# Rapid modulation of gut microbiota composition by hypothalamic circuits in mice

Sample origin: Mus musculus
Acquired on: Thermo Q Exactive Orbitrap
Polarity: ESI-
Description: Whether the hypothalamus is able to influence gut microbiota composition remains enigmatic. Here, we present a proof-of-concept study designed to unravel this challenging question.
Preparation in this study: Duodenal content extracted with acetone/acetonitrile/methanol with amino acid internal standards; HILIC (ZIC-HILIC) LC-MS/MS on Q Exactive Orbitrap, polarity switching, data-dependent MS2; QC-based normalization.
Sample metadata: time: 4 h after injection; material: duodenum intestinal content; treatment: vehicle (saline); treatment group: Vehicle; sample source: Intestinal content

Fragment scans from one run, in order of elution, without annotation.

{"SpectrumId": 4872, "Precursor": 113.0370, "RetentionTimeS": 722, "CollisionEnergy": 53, "peak_list": [[68.996, 100], [113.037, 2]]}

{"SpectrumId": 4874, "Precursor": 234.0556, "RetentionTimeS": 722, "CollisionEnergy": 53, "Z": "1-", "peak_list": [[52.741, 15], [52.744, 18], [55.828, 18], [91.990, 31], [91.994, 31], [96.609, 21], [101.471, 18], [113.037, 100], [133.785, 24]]}

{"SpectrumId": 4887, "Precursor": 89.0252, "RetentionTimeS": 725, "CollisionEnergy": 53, "peak_list": [[58.270, 2], [71.014, 4], [87.010, 2], [89.025, 100]]}

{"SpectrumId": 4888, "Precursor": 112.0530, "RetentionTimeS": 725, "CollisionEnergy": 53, "peak_list": [[61.139, 2], [76.529, 2], [89.027, 2], [91.728, 2], [91.991, 4], [107.417, 2], [112.053, 100]]}

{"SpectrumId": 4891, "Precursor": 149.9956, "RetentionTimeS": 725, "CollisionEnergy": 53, "peak_list": [[61.048, 57], [91.992, 79], [101.972, 77], [106.877, 82], [149.996, 100]]}

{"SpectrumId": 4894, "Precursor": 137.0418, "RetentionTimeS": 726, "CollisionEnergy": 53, "peak_list": [[62.085, 30], [91.989, 31], [92.048, 100], [119.018, 45], [137.042, 52]]}

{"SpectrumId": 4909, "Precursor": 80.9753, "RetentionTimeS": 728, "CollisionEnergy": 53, "peak_list": [[50.165, 92], [52.255, 94], [55.812, 85], [57.950, 93], [70.257, 100]]}

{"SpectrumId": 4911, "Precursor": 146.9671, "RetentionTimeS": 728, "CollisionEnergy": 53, "peak_list": [[56.022, 2], [61.988, 100], [100.989, 2], [102.062, 2], [116.865, 2], [117.063, 3]]}

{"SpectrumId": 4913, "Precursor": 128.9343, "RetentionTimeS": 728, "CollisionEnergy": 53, "peak_list": [[51.358, 17], [52.344, 17], [59.129, 18], [63.128, 16], [64.801, 20], [82.538, 20], [84.944, 100], [91.993, 22]]}

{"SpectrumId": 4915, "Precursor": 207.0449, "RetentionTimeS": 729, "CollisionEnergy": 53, "peak_list": [[72.032, 55], [91.990, 100], [93.016, 50], [97.042, 67]]}

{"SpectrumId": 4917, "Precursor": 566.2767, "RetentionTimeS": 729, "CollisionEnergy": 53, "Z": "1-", "peak_list": [[67.030, 44], [97.042, 61], [114.058, 69], [131.050, 51], [146.074, 53], [163.004, 28], [203.974, 29], [430.946, 33], [485.197, 32], [566.280, 100]]}

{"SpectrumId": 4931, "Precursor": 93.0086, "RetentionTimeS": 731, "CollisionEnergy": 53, "peak_list": [[53.443, 59], [54.517, 43], [65.999, 85], [77.954, 53], [93.010, 100]]}
